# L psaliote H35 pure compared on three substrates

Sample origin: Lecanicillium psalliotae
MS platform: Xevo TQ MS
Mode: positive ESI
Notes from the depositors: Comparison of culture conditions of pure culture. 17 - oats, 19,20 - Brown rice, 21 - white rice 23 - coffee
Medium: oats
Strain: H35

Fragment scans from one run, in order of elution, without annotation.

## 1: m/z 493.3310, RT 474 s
133.0812 | 4 / 143.0771 | 5 / 153.0897 | 5 / 155.0647 | 4 / 211.1325 | 6 / 230.2450 | 5 / 251.1923 | 5 / 261.1370 | 7 / 265.2540 | 8 / 367.1985 | 4
409.1006 | 8 / 451.3087 | 23 / 451.3289 | 41 / 452.3052 | 5 / 452.3275 | 8 / 453.2965 | 4 / 453.3370 | 20 / 459.0297 | 4 / 461.2917 | 8 / 474.3370 | 11
479.3696 | 5 / 493.3242 | 100

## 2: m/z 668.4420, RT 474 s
165.0275 | 9 / 210.0749 | 8 / 231.0029 | 27 / 232.0574 | 9 / 250.0683 | 25 / 251.1792 | 28 / 253.1946 | 17 / 283.2436 | 10 / 292.0778 | 99 / 293.0839 | 11
293.2307 | 14 / 294.0923 | 31 / 294.2347 | 8 / 297.2521 | 7 / 307.2367 | 11 / 309.2560 | 7 / 345.1385 | 16 / 375.2372 | 10 / 377.3061 | 65 / 377.3261 | 100
378.3227 | 41 / 668.4405 | 11

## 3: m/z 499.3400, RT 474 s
236.1460 | 23 / 237.0739 | 2 / 244.1203 | 1 / 257.1774 | 2 / 373.1270 | 2 / 373.1615 | 2 / 421.3116 | 1 / 439.3123 | 4 / 440.3126 | 1 / 460.2988 | 1
461.3027 | 9 / 462.3067 | 2 / 480.3647 | 12 / 481.3323 | 9 / 481.3616 | 8 / 481.3965 | 2 / 482.3306 | 5 / 482.3824 | 7 / 482.4178 | 2 / 483.3836 | 2
484.3823 | 2 / 499.3380 | 100

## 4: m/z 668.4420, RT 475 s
195.1238 | 4 / 232.0542 | 4 / 250.0674 | 10 / 250.0799 | 7 / 251.0744 | 15 / 251.1792 | 16 / 252.1793 | 5 / 253.1940 | 7 / 283.2425 | 8 / 292.0773 | 62
293.0907 | 4 / 293.2186 | 7 / 294.0941 | 13 / 295.2447 | 4 / 377.3205 | 100 / 378.3210 | 25 / 378.3447 | 6 / 379.3180 | 6 / 557.3770 | 7 / 557.4542 | 4
626.3954 | 4 / 627.2375 | 4

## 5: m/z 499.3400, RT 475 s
93.0688 | 2 / 121.1030 | 2 / 144.1013 | 3 / 153.0895 | 2 / 179.0724 | 2 / 236.1497 | 29 / 237.1517 | 6 / 350.2456 | 2 / 428.2048 | 4 / 439.3170 | 6
459.2751 | 2 / 461.3054 | 14 / 466.3334 | 2 / 480.3694 | 19 / 481.3187 | 9 / 481.3713 | 3 / 481.4500 | 3 / 482.3289 | 6 / 482.3740 | 5 / 482.3943 | 4
483.3818 | 2 / 499.3347 | 100

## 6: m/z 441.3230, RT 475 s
103.0849 | 19 / 109.0997 | 20 / 121.0621 | 24 / 160.1222 | 39 / 179.0716 | 20 / 185.1750 | 48 / 211.1474 | 18 / 225.1516 | 100 / 284.1701 | 21 / 297.1884 | 32
317.2030 | 25 / 322.2109 | 21 / 342.2643 | 20 / 352.2692 | 21 / 362.1722 | 21 / 366.2995 | 28 / 369.2904 | 30 / 392.2996 | 24 / 393.3067 | 21 / 409.3111 | 72
424.4503 | 18 / 425.2952 | 33

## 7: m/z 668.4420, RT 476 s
147.0714 | 9 / 184.1070 | 7 / 215.0283 | 12 / 250.0679 | 75 / 251.0791 | 16 / 251.1768 | 15 / 252.1858 | 10 / 253.1969 | 6 / 283.2415 | 8 / 292.0777 | 70
293.2290 | 23 / 294.0938 | 35 / 294.1082 | 9 / 295.0793 | 6 / 319.2229 | 6 / 375.2513 | 44 / 377.3173 | 100 / 378.3213 | 50 / 626.3885 | 11 / 627.3773 | 16
627.3983 | 6 / 628.3865 | 10

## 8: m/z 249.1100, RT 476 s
81.0648 | 49 / 142.0763 | 65 / 143.0896 | 36 / 166.1084 | 17 / 181.1000 | 43 / 192.0932 | 23 / 193.1009 | 83 / 195.1190 | 57 / 197.1265 | 22 / 199.1541 | 22
206.1053 | 19 / 207.1148 | 50 / 208.1270 | 40 / 209.1357 | 32 / 211.1460 | 21 / 220.1292 | 38 / 233.1308 | 100 / 233.1591 | 20 / 234.1342 | 82 / 235.1376 | 44
237.1684 | 28 / 238.1727 | 22

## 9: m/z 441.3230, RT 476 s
119.0828 | 46 / 131.0898 | 61 / 185.1289 | 39 / 195.1451 | 54 / 201.1306 | 34 / 223.1081 | 41 / 225.1502 | 39 / 271.2023 | 37 / 282.1520 | 34 / 286.1516 | 34
312.2058 | 90 / 330.1947 | 61 / 365.3098 | 37 / 377.3223 | 41 / 380.3144 | 47 / 381.2681 | 37 / 390.2965 | 34 / 402.9905 | 36 / 408.2999 | 64 / 409.3023 | 41
423.3365 | 100 / 425.3972 | 36

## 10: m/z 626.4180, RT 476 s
157.1097 | 3 / 183.1127 | 3 / 230.1996 | 2 / 233.0402 | 3 / 250.0685 | 100 / 250.2187 | 2 / 251.0704 | 14 / 251.1741 | 3 / 251.1877 | 3 / 252.0800 | 2
252.1884 | 2 / 253.1973 | 12 / 269.2228 | 2 / 289.1728 | 2 / 293.2275 | 10 / 307.2453 | 3 / 377.3203 | 52 / 378.3243 | 22 / 387.3671 | 3 / 553.3221 | 2
586.2759 | 4 / 609.3740 | 2

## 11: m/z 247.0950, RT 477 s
124.0891 | 9 / 142.0718 | 6 / 155.0847 | 11 / 157.1042 | 18 / 169.0917 | 5 / 181.1011 | 11 / 192.0902 | 14 / 193.0979 | 24 / 194.1047 | 10 / 205.0985 | 27
206.1049 | 9 / 207.1174 | 40 / 208.1157 | 10 / 217.1034 | 34 / 218.1087 | 7 / 219.1141 | 19 / 220.1250 | 8 / 221.1260 | 16 / 231.1166 | 9 / 232.1242 | 100
233.1299 | 19 / 234.1384 | 24

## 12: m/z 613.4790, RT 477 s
81.0701 | 10 / 173.1268 | 6 / 221.0840 | 11 / 223.0849 | 10 / 235.1350 | 9 / 245.1124 | 6 / 261.2249 | 7 / 266.9888 | 6 / 268.9950 | 7 / 279.2433 | 6
333.1948 | 8 / 335.2205 | 100 / 336.2266 | 14 / 337.2343 | 6 / 339.2548 | 9 / 356.0679 | 22 / 357.0555 | 6 / 358.0679 | 8 / 358.1714 | 5 / 365.0660 | 6
418.0381 | 15 / 599.5168 | 7

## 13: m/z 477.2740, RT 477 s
197.0882 | 7 / 236.1696 | 6 / 247.2325 | 5 / 275.1708 | 4 / 291.0580 | 8 / 291.2376 | 5 / 303.1497 | 5 / 306.0642 | 11 / 387.2515 | 5 / 396.0372 | 6
396.1133 | 8 / 413.2823 | 30 / 414.2881 | 100 / 414.3177 | 11 / 415.2840 | 18 / 415.3017 | 12 / 435.2798 | 10 / 440.3185 | 5 / 443.3143 | 7 / 461.3782 | 5
462.3863 | 6 / 477.2706 | 10

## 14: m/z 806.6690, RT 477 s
281.1902 | 6 / 337.2679 | 8 / 355.1329 | 18 / 389.0564 | 7 / 429.1577 | 22 / 460.3544 | 7 / 504.3018 | 8 / 507.3753 | 8 / 509.3725 | 7 / 520.1903 | 8
523.3320 | 12 / 601.5558 | 12 / 602.5137 | 12 / 622.4895 | 8 / 623.4948 | 100 / 623.8039 | 6 / 624.5086 | 40 / 625.5097 | 8 / 647.4375 | 7 / 747.4916 | 51
748.5035 | 36 / 749.4847 | 11

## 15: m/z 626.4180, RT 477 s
69.0722 | 4 / 79.0552 | 4 / 135.1073 | 2 / 155.0863 | 3 / 197.1280 | 7 / 250.0679 | 100 / 251.0787 | 5 / 251.1787 | 17 / 253.1892 | 12 / 253.2057 | 5
279.2946 | 3 / 293.2232 | 9 / 293.3675 | 3 / 295.2241 | 6 / 297.2567 | 5 / 319.2284 | 3 / 371.2209 | 2 / 377.3173 | 84 / 378.3244 | 29 / 379.3294 | 9
554.3354 | 4 / 581.4484 | 3

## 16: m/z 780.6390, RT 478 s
86.0964 | 7 / 101.0568 | 2 / 124.9970 | 4 / 125.0056 | 1 / 146.9807 | 2 / 184.0733 | 100 / 184.2126 | 1 / 185.0755 | 5 / 501.3194 | 1 / 502.3250 | 1
575.5075 | 6 / 576.5046 | 2 / 597.4847 | 19 / 598.4877 | 7 / 600.4896 | 1 / 721.4767 | 13 / 722.4662 | 3 / 722.4906 | 3 / 723.4864 | 3

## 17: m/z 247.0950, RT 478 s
105.0694 | 12 / 154.0701 | 6 / 157.1042 | 11 / 179.0891 | 8 / 181.1012 | 8 / 193.0961 | 15 / 205.1030 | 27 / 206.1123 | 6 / 206.9125 | 6 / 207.1170 | 29
207.1323 | 8 / 208.1263 | 12 / 209.1330 | 6 / 217.0992 | 29 / 218.1133 | 6 / 219.1150 | 14 / 220.1231 | 11 / 221.1362 | 10 / 232.1244 | 100 / 233.1314 | 20
234.1381 | 21 / 245.1330 | 7

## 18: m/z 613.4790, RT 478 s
156.8127 | 30 / 221.0864 | 9 / 223.0765 | 17 / 234.0769 | 8 / 235.1289 | 23 / 236.0782 | 17 / 244.2065 | 8 / 268.9953 | 20 / 294.2267 | 9 / 295.2357 | 17
303.2388 | 9 / 333.1996 | 12 / 335.2169 | 100 / 336.2188 | 26 / 356.0655 | 12 / 357.0672 | 26 / 378.3200 | 10 / 378.3327 | 19 / 379.3231 | 28 / 433.2907 | 9
552.3854 | 9 / 597.4735 | 8

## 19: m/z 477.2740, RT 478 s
185.1333 | 5 / 221.1304 | 10 / 222.1558 | 5 / 280.1515 | 10 / 285.2061 | 5 / 303.2245 | 7 / 312.2012 | 9 / 316.1481 | 5 / 343.2243 | 7 / 385.2411 | 13
396.1143 | 7 / 405.3463 | 6 / 413.2841 | 47 / 414.2888 | 100 / 415.2891 | 33 / 416.2840 | 7 / 416.2984 | 9 / 416.8625 | 5 / 435.2740 | 7 / 436.3191 | 5
437.2942 | 5 / 438.3152 | 6

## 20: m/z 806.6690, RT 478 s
339.2961 | 3 / 420.3384 | 3 / 441.2347 | 4 / 467.2360 | 6 / 523.3287 | 6 / 524.3186 | 4 / 586.1742 | 4 / 601.5151 | 20 / 603.5166 | 3 / 623.4985 | 100
623.6774 | 4 / 624.4725 | 5 / 624.5079 | 26 / 625.5143 | 7 / 628.5950 | 3 / 719.5088 | 3 / 747.4952 | 63 / 747.6969 | 3 / 748.4619 | 3 / 748.4962 | 23
749.4763 | 4 / 749.5162 | 3

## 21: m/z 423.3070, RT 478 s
93.0754 | 23 / 109.0320 | 26 / 133.1001 | 34 / 137.1407 | 35 / 145.1031 | 27 / 158.1120 | 23 / 162.1373 | 72 / 165.0830 | 45 / 165.0939 | 32 / 172.1238 | 24
177.1662 | 100 / 197.1255 | 24 / 203.1151 | 25 / 205.1208 | 38 / 249.1703 | 28 / 267.1783 | 24 / 293.1796 | 52 / 315.2327 | 27 / 349.2511 | 27 / 404.3163 | 45
405.2994 | 75 / 405.3227 | 30

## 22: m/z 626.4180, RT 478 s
125.1425 | 7 / 141.0688 | 6 / 250.0461 | 15 / 250.0662 | 98 / 251.1781 | 27 / 252.1188 | 6 / 253.1879 | 13 / 279.2119 | 7 / 293.2271 | 23 / 297.2691 | 6
319.2099 | 7 / 348.2344 | 22 / 377.2875 | 8 / 377.3252 | 100 / 378.3178 | 56 / 379.3390 | 10 / 502.2701 | 8 / 553.3192 | 7 / 570.3922 | 7 / 581.4555 | 10
586.2627 | 7 / 593.4385 | 10

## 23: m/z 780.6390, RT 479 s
86.0971 | 11 / 124.9959 | 2 / 125.0046 | 2 / 146.9819 | 3 / 184.0734 | 100 / 185.0766 | 4 / 441.2328 | 2 / 518.3253 | 2 / 575.4994 | 9 / 576.4968 | 4
597.4845 | 51 / 597.6684 | 1 / 598.4853 | 18 / 599.4888 | 4 / 647.4965 | 2 / 721.4790 | 29 / 722.4775 | 14 / 723.4713 | 3

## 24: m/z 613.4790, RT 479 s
159.1245 | 11 / 234.0731 | 20 / 235.0770 | 25 / 235.1371 | 19 / 236.0778 | 25 / 252.1855 | 14 / 253.1910 | 18 / 263.1892 | 12 / 293.2242 | 10 / 294.2342 | 10
308.2448 | 10 / 335.2180 | 100 / 336.2293 | 22 / 337.2329 | 41 / 337.2472 | 9 / 358.0729 | 21 / 377.3214 | 33 / 378.3190 | 67 / 379.3277 | 53 / 380.3394 | 23
594.4359 | 9 / 597.4348 | 10

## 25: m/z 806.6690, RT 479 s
146.9808 | 4 / 197.1431 | 3 / 282.0684 | 1 / 467.2622 | 1 / 502.3324 | 2 / 523.3309 | 3 / 526.3275 | 2 / 601.5242 | 16 / 602.5168 | 5 / 622.4800 | 2
622.5294 | 1 / 623.5002 | 100 / 623.5788 | 3 / 623.6063 | 1 / 623.7392 | 1 / 624.5017 | 39 / 625.5151 | 5 / 628.6092 | 2 / 665.2357 | 1 / 747.4902 | 63
748.4987 | 31 / 749.5016 | 9

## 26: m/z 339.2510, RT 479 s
110.1051 | 4 / 121.1005 | 5 / 122.0995 | 4 / 133.0697 | 4 / 134.1020 | 5 / 137.0618 | 6 / 177.0932 | 4 / 189.0875 | 4 / 231.1316 | 3 / 240.1465 | 4
250.1500 | 4 / 251.1490 | 5 / 260.1735 | 3 / 283.1896 | 12 / 295.2225 | 4 / 297.0673 | 4 / 299.0722 | 4 / 299.1054 | 5 / 299.3127 | 5 / 301.0779 | 100
302.0858 | 5 / 322.2277 | 5

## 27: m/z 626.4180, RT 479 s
69.0685 | 5 / 125.1345 | 7 / 171.1214 | 4 / 183.1154 | 4 / 233.0487 | 5 / 241.1948 | 5 / 250.0444 | 13 / 250.0701 | 61 / 250.2637 | 5 / 251.0749 | 11
251.1807 | 15 / 252.1863 | 12 / 253.1944 | 5 / 293.2164 | 6 / 293.2353 | 10 / 307.2382 | 6 / 349.2263 | 4 / 377.3185 | 100 / 378.3194 | 21 / 379.3237 | 4
450.3412 | 5 / 611.4084 | 4

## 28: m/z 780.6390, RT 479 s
86.0960 | 7 / 125.0003 | 5 / 146.9804 | 5 / 184.0729 | 100 / 185.0757 | 5 / 186.0772 | 1 / 215.0274 | 1 / 465.2282 | 1 / 575.5033 | 13 / 576.5101 | 8
597.4852 | 70 / 598.4905 | 29 / 599.4911 | 4 / 721.4764 | 49 / 722.4810 | 20 / 723.4756 | 4 / 724.4813 | 1

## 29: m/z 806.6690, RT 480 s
146.9814 | 4 / 502.3230 | 1 / 507.3664 | 1 / 601.5157 | 20 / 602.5049 | 2 / 602.5275 | 4 / 603.5218 | 2 / 622.4927 | 2 / 623.4992 | 100 / 623.6899 | 2
624.5017 | 36 / 625.5062 | 8 / 746.4890 | 2 / 747.4950 | 59 / 747.9421 | 1 / 748.4966 | 21 / 749.4940 | 5 / 749.5325 | 1 / 757.5251 | 1 / 765.4335 | 2

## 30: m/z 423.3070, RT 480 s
135.1185 | 8 / 137.0973 | 5 / 147.1179 | 7 / 149.1356 | 8 / 163.1467 | 7 / 165.0912 | 100 / 166.0994 | 4 / 175.1123 | 4 / 179.1044 | 4 / 183.1128 | 6
191.1034 | 4 / 203.0966 | 7 / 203.1118 | 5 / 203.1776 | 14 / 205.1229 | 21 / 217.1243 | 8 / 246.2295 | 4 / 259.2412 | 4 / 271.2439 | 4 / 313.2167 | 5
395.3080 | 5 / 405.3161 | 5

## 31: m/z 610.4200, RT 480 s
69.0693 | 2 / 125.1327 | 3 / 155.0866 | 2 / 183.1174 | 4 / 197.1296 | 2 / 199.1476 | 3 / 217.0493 | 2 / 234.0739 | 46 / 235.0766 | 5 / 251.1787 | 18
252.1830 | 6 / 253.1954 | 12 / 254.2006 | 2 / 269.2272 | 2 / 283.2445 | 3 / 293.2254 | 18 / 294.2296 | 4 / 297.2578 | 3 / 307.2408 | 3 / 377.3200 | 100
378.3241 | 28 / 379.3198 | 3

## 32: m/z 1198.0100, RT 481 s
125.1293 | 3 / 211.1424 | 2 / 225.1575 | 2 / 234.0730 | 58 / 234.0964 | 2 / 235.0768 | 13 / 239.1656 | 3 / 251.1807 | 7 / 253.1952 | 3 / 280.2192 | 1
293.2282 | 7 / 377.3188 | 79 / 378.3262 | 16 / 379.3362 | 2 / 610.3878 | 100 / 610.4956 | 2 / 610.5666 | 2 / 611.3878 | 38 / 612.3519 | 3 / 612.3962 | 10
1031.5813 | 6 / 1032.6029 | 2

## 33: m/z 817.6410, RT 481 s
263.1381 | 10 / 293.2311 | 8 / 521.3157 | 100 / 522.3181 | 27 / 537.3071 | 48 / 614.2803 | 14 / 637.4186 | 10 / 733.5422 | 8 / 762.4904 | 8 / 817.6396 | 18

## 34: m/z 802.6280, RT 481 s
146.9811 | 8 / 384.2804 | 6 / 401.2393 | 3 / 427.1304 | 4 / 427.1486 | 10 / 465.2377 | 3 / 523.3307 | 3 / 597.4886 | 7 / 598.5030 | 4 / 599.5018 | 3
619.4738 | 100 / 620.4686 | 34 / 621.4711 | 7 / 621.4935 | 6 / 622.4854 | 4 / 623.5049 | 7 / 741.8679 | 3 / 743.4446 | 22 / 743.4706 | 43 / 744.4714 | 21
745.4736 | 11 / 747.5045 | 4

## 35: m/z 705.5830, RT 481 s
119.0883 | 29 / 184.0697 | 34 / 245.9866 | 27 / 271.0729 | 83 / 272.0921 | 43 / 292.0810 | 27 / 313.0792 | 26 / 345.2243 | 30 / 347.1122 | 83 / 351.2524 | 59
353.2663 | 100 / 354.2659 | 59 / 369.2618 | 27 / 394.2671 | 31 / 409.2775 | 33 / 409.2938 | 34 / 491.3242 | 26 / 676.4478 | 29 / 689.5960 | 25 / 703.5209 | 78

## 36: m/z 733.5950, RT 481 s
86.0965 | 12 / 113.0883 | 7 / 184.0720 | 47 / 185.0720 | 25 / 239.0991 | 6 / 270.0769 | 8 / 279.1450 | 10 / 307.2642 | 10 / 318.0584 | 8 / 340.2383 | 10
342.1014 | 10 / 358.1227 | 46 / 381.2552 | 12 / 575.4113 | 7 / 673.4542 | 8 / 673.4685 | 18 / 673.5107 | 100 / 674.5081 | 68 / 675.4840 | 20 / 693.3998 | 15
694.3926 | 9 / 733.5927 | 11

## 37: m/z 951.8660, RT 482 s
236.0764 | 14 / 265.1868 | 28 / 302.1460 | 15 / 335.2540 | 30 / 391.0833 | 25 / 495.3415 | 23 / 540.3823 | 25 / 542.2468 | 15 / 555.4488 | 14 / 576.1555 | 23
589.4885 | 40 / 653.4579 | 48 / 653.4815 | 25 / 655.4794 | 100 / 655.5061 | 34 / 656.3983 | 17 / 656.4938 | 50 / 671.4786 | 20 / 735.3383 | 15 / 911.1282 | 17
934.6884 | 22 / 949.7139 | 21

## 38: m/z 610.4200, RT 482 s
157.1029 | 6 / 183.1187 | 5 / 221.0832 | 7 / 234.0736 | 56 / 235.0747 | 4 / 251.1724 | 6 / 251.1859 | 8 / 252.1680 | 5 / 252.1879 | 5 / 253.1933 | 20
267.0027 | 5 / 281.0424 | 3 / 281.0566 | 4 / 283.2436 | 5 / 293.2254 | 12 / 297.2533 | 6 / 307.2415 | 3 / 333.2015 | 3 / 355.0677 | 21 / 377.3197 | 100
378.3239 | 31 / 594.3839 | 3

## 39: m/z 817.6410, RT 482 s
95.0851 | 26 / 391.0746 | 32 / 391.0933 | 37 / 440.1529 | 23 / 441.2299 | 47 / 521.2678 | 16 / 521.3136 | 100 / 522.3062 | 58 / 523.3247 | 17 / 537.3074 | 71
538.2927 | 22 / 539.2932 | 74 / 719.3914 | 17 / 732.3685 | 38 / 759.4280 | 31

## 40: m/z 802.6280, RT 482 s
145.0877 | 10 / 184.0747 | 9 / 185.0766 | 13 / 231.0509 | 10 / 305.1161 | 10 / 385.1471 | 8 / 427.1429 | 52 / 428.1436 | 41 / 506.3584 | 17 / 597.4847 | 24
619.4699 | 100 / 620.4432 | 8 / 620.4741 | 34 / 621.4733 | 24 / 622.5237 | 6 / 623.4963 | 14 / 743.4523 | 34 / 743.4783 | 22 / 744.4885 | 6 / 745.4619 | 7
745.4948 | 11 / 745.5794 | 16

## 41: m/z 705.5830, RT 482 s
184.0719 | 66 / 270.0700 | 23 / 271.0701 | 41 / 272.0841 | 18 / 305.7287 | 39 / 330.1179 | 23 / 353.2632 | 81 / 409.2928 | 100 / 496.2682 | 18 / 551.3218 | 47
568.3693 | 19 / 583.2335 | 19 / 686.5704 | 35 / 703.5136 | 59

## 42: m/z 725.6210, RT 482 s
140.0716 | 11 / 155.1400 | 6 / 184.0658 | 9 / 250.1639 | 6 / 291.2560 | 4 / 301.1335 | 4 / 309.2636 | 10 / 330.0627 | 4 / 330.1165 | 14 / 331.1727 | 4
350.1137 | 8 / 382.1829 | 4 / 447.2548 | 7 / 513.3119 | 9 / 534.4868 | 5 / 546.4744 | 5 / 595.4087 | 5 / 614.3784 | 4 / 654.2211 | 5 / 685.4273 | 100
686.4365 | 34 / 686.4631 | 11

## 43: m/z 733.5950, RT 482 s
184.0733 | 100 / 185.0723 | 13 / 245.8756 | 12 / 271.0689 | 15 / 280.2393 | 16 / 342.1367 | 7 / 358.1118 | 32 / 359.1226 | 23 / 359.3278 | 18 / 362.1964 | 8
381.2601 | 31 / 394.2064 | 7 / 483.7323 | 9 / 484.4297 | 9 / 585.2853 | 13 / 636.4705 | 8 / 650.3173 | 8 / 673.4949 | 22 / 674.5097 | 32 / 692.3852 | 53
693.4035 | 15 / 694.3981 | 19

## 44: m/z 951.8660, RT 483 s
180.1068 | 16 / 283.2585 | 19 / 335.2173 | 13 / 384.3128 | 10 / 477.3452 | 28 / 479.3161 | 11 / 483.1702 | 10 / 495.3434 | 12 / 498.3913 | 10 / 578.2052 | 19
585.4243 | 11 / 634.4787 | 11 / 639.4855 | 21 / 653.4941 | 16 / 655.4982 | 100 / 656.4936 | 34 / 670.4879 | 14 / 671.4814 | 14 / 674.4785 | 15 / 685.3829 | 22
803.6416 | 10 / 920.1249 | 24

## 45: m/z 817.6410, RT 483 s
220.0368 | 20 / 273.1588 | 19 / 325.1411 | 24 / 391.0817 | 13 / 423.1043 | 15 / 521.2896 | 58 / 521.3162 | 77 / 537.2959 | 100 / 538.3134 | 16 / 538.3699 | 10
539.3206 | 28 / 543.3817 | 10 / 637.4182 | 10 / 716.3650 | 13 / 719.5460 | 37 / 730.4346 | 11 / 733.5184 | 24 / 758.5983 | 19 / 815.5774 | 13

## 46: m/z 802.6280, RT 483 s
184.0737 | 9 / 340.2961 | 3 / 341.1296 | 5 / 377.3176 | 2 / 384.1364 | 3 / 396.1288 | 4 / 410.1176 | 10 / 411.1219 | 2 / 427.1472 | 100 / 428.1513 | 20
429.1583 | 2 / 429.1770 | 2 / 597.4856 | 3 / 619.4731 | 25 / 620.4783 | 8 / 621.4787 | 6 / 622.4913 | 4 / 743.4501 | 12 / 743.4854 | 2 / 744.4609 | 5
745.4697 | 5 / 747.5005 | 2

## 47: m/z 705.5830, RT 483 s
109.0945 | 58 / 184.0697 | 97 / 270.0722 | 58 / 271.0696 | 26 / 271.0853 | 100 / 273.1005 | 24 / 319.2356 | 23 / 353.2671 | 48 / 354.2790 | 22 / 375.2482 | 40
409.2748 | 99 / 409.2978 | 44 / 410.2827 | 34 / 411.2982 | 22 / 431.2640 | 26 / 551.2079 | 33 / 553.3248 | 53 / 579.4375 | 23 / 663.3412 | 26 / 663.3719 | 32
664.3987 | 31 / 703.4837 | 68

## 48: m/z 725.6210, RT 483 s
166.0861 | 6 / 184.0712 | 7 / 218.0771 | 7 / 232.1341 | 4 / 314.1259 | 11 / 333.1405 | 7 / 353.1007 | 9 / 355.2813 | 4 / 367.1328 | 7 / 377.3082 | 5
383.3863 | 4 / 536.5114 | 4 / 587.4644 | 4 / 639.3914 | 4 / 647.4835 | 4 / 668.4536 | 4 / 683.4041 | 9 / 684.4595 | 5 / 685.4366 | 100 / 686.4375 | 26
687.4240 | 7 / 707.4949 | 5

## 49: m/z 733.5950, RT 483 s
86.0919 | 21 / 184.0755 | 86 / 225.1680 | 7 / 299.0866 | 18 / 316.0880 | 14 / 324.0869 | 14 / 358.1190 | 100 / 359.1248 | 25 / 381.2594 | 24 / 382.2654 | 8
392.2366 | 16 / 465.2784 | 8 / 478.3384 | 9 / 479.3457 | 7 / 509.2998 | 7 / 608.4325 | 7 / 661.3706 | 8 / 673.4754 | 11 / 673.5108 | 30 / 692.3997 | 12
693.3563 | 9 / 694.3824 | 15

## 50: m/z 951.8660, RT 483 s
143.0813 | 23 / 283.2549 | 27 / 320.2250 | 26 / 321.2437 | 24 / 336.2306 | 18 / 477.3424 | 30 / 480.3140 | 19 / 485.3076 | 29 / 495.3499 | 32 / 496.3528 | 18
525.1320 | 24 / 534.3389 | 29 / 576.1677 | 22 / 578.1435 | 25 / 637.4844 | 41 / 653.4541 | 50 / 654.4632 | 21 / 655.4849 | 100 / 655.5135 | 52 / 656.4972 | 48
720.3845 | 19 / 933.7385 | 20

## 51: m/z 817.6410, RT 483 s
220.0426 | 25 / 293.2134 | 19 / 395.1589 | 19 / 400.1172 | 35 / 423.1863 | 22 / 443.1125 | 72 / 443.1302 | 74 / 464.3531 | 13 / 498.3821 | 16 / 520.3547 | 44
521.3193 | 47 / 523.3068 | 21 / 537.3105 | 100 / 563.2963 | 16 / 687.5272 | 24 / 729.5238 | 16 / 731.5659 | 15 / 759.4188 | 25 / 767.4236 | 16 / 778.2606 | 33
787.5053 | 18 / 817.6293 | 30

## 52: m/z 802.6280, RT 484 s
184.0752 | 1 / 251.1778 | 2 / 293.2234 | 1 / 377.3160 | 2 / 384.1418 | 4 / 384.3892 | 1 / 385.1449 | 1 / 410.1208 | 8 / 411.1241 | 2 / 427.1465 | 100
428.1467 | 20 / 429.1576 | 2 / 619.4706 | 12 / 620.4708 | 6 / 621.4763 | 3 / 743.4575 | 6 / 744.4610 | 3

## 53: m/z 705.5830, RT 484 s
184.0570 | 20 / 184.0720 | 43 / 259.0560 | 16 / 270.0755 | 100 / 271.0768 | 48 / 272.0736 | 30 / 272.0923 | 21 / 284.1314 | 14 / 306.1716 | 11 / 333.3037 | 18
353.2639 | 73 / 353.2840 | 35 / 409.2379 | 26 / 409.2833 | 17 / 410.3078 | 18 / 546.1086 | 12 / 663.3703 | 16 / 664.3937 | 45 / 665.3882 | 26 / 687.5218 | 25
703.5028 | 61 / 705.5911 | 16

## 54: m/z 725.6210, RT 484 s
189.1608 | 4 / 205.1232 | 5 / 255.2333 | 4 / 261.1663 | 10 / 275.1683 | 5 / 281.2627 | 5 / 333.1484 | 4 / 351.0627 | 7 / 391.2079 | 5 / 485.2060 | 5
528.4848 | 4 / 529.4816 | 6 / 637.3615 | 4 / 639.4188 | 4 / 669.4457 | 4 / 685.4324 | 100 / 686.4019 | 7 / 686.4425 | 40 / 686.4716 | 13 / 686.5974 | 13
687.4309 | 12 / 692.5159 | 6

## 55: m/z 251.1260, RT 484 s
121.1025 | 17 / 157.0997 | 20 / 157.1093 | 18 / 167.0838 | 23 / 171.1053 | 27 / 173.1309 | 26 / 182.1077 | 16 / 185.1317 | 55 / 186.1109 | 31 / 186.1400 | 27
195.1203 | 76 / 198.1303 | 14 / 207.1143 | 100 / 208.1142 | 18 / 209.1272 | 43 / 211.0416 | 14 / 211.1474 | 28 / 213.0885 | 21 / 223.1393 | 14 / 235.1069 | 28
237.1587 | 35 / 238.2348 | 21

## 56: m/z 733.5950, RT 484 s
182.0587 | 4 / 184.0722 | 100 / 296.1682 | 4 / 358.1150 | 50 / 359.1036 | 5 / 381.2656 | 10 / 382.2610 | 9 / 391.2527 | 13 / 392.2379 | 10 / 449.3180 | 5
454.3245 | 4 / 498.4009 | 7 / 653.4722 | 8 / 673.4988 | 16 / 674.4205 | 4 / 692.3907 | 25 / 693.3741 | 7 / 694.3738 | 4 / 694.4054 | 8 / 695.4000 | 7
696.3796 | 8 / 731.4794 | 5

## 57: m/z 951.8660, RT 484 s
277.2215 | 43 / 335.2546 | 22 / 353.2365 | 31 / 354.2281 | 28 / 409.1972 | 76 / 432.2124 | 64 / 463.3182 | 30 / 480.3715 | 35 / 498.4016 | 24 / 503.2976 | 29
537.1311 | 22 / 575.1959 | 47 / 638.4741 | 33 / 654.4894 | 67 / 655.4959 | 25 / 656.4971 | 100 / 668.4639 | 45 / 669.4634 | 92 / 672.4860 | 51 / 673.6874 | 26
674.4220 | 25 / 914.6965 | 26

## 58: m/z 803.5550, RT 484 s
377.3184 | 1 / 384.1428 | 4 / 410.1201 | 8 / 411.1194 | 2 / 427.1477 | 100 / 428.1509 | 21 / 429.1494 | 4 / 601.5214 | 2 / 619.4686 | 5 / 620.4442 | 1
620.4734 | 3 / 621.4779 | 1 / 623.5016 | 10 / 743.4641 | 3 / 744.4745 | 2 / 745.4748 | 1 / 747.4918 | 5

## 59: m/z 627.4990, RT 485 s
211.0186 | 13 / 239.1221 | 16 / 250.0674 | 100 / 251.0698 | 36 / 293.2315 | 11 / 331.2009 | 13 / 345.2495 | 11 / 349.2142 | 17 / 349.2365 | 77 / 350.2319 | 10
351.2470 | 84 / 377.3238 | 92 / 378.3246 | 50 / 411.2007 | 10 / 523.3629 | 19 / 553.3325 | 15 / 571.4149 | 11 / 579.5134 | 13 / 581.4503 | 31 / 581.4729 | 17
594.4323 | 10 / 595.4369 | 24

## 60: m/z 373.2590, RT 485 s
157.1035 | 33 / 159.1201 | 27 / 183.1188 | 46 / 197.1353 | 49 / 209.1329 | 50 / 219.1220 | 32 / 221.1311 | 100 / 223.1441 | 31 / 235.1488 | 32 / 237.1668 | 39
247.1505 | 63 / 248.1586 | 49 / 249.1637 | 77 / 250.1717 | 63 / 251.1779 | 55 / 252.1886 | 34 / 253.1907 | 37 / 275.1748 | 84 / 289.1926 | 58 / 293.2253 | 99
303.2104 | 77 / 307.2426 | 34

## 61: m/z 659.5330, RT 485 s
155.1409 | 14 / 251.1837 | 12 / 270.0652 | 28 / 282.0963 | 100 / 283.0966 | 26 / 351.2489 | 21 / 363.2660 | 10 / 377.2998 | 20 / 377.3342 | 14 / 378.3292 | 9
380.2292 | 12 / 381.2587 | 45 / 495.2613 | 12 / 503.3361 | 13 / 504.1748 | 9 / 597.4537 | 14 / 597.4732 | 9 / 607.4061 | 23 / 626.3909 | 21 / 629.4838 | 24
645.2516 | 35 / 648.6675 | 12

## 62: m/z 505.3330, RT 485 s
186.1330 | 6 / 222.0716 | 8 / 226.1656 | 11 / 348.3148 | 15 / 351.0789 | 6 / 351.2107 | 7 / 354.2616 | 6 / 394.3137 | 13 / 445.3007 | 97 / 446.3112 | 36
463.3140 | 100 / 463.3625 | 7 / 464.2942 | 18 / 464.3216 | 49 / 465.2921 | 32 / 466.3040 | 16 / 467.3107 | 79 / 467.3352 | 19 / 472.3460 | 6 / 477.3401 | 20
491.2430 | 6 / 505.3348 | 27

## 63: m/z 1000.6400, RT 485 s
101.1413 | 4 / 222.1112 | 5 / 253.1897 | 5 / 272.1670 | 4 / 278.2131 | 4 / 391.0700 | 6 / 391.0989 | 6 / 418.0608 | 5 / 449.0746 | 7 / 488.2892 | 3
517.3813 | 4 / 575.1492 | 5 / 606.1589 | 100 / 606.2454 | 6 / 607.1634 | 32 / 622.1894 | 3 / 631.4587 | 4 / 851.4774 | 5 / 858.5388 | 4 / 906.4233 | 6
952.7833 | 4 / 959.5729 | 5
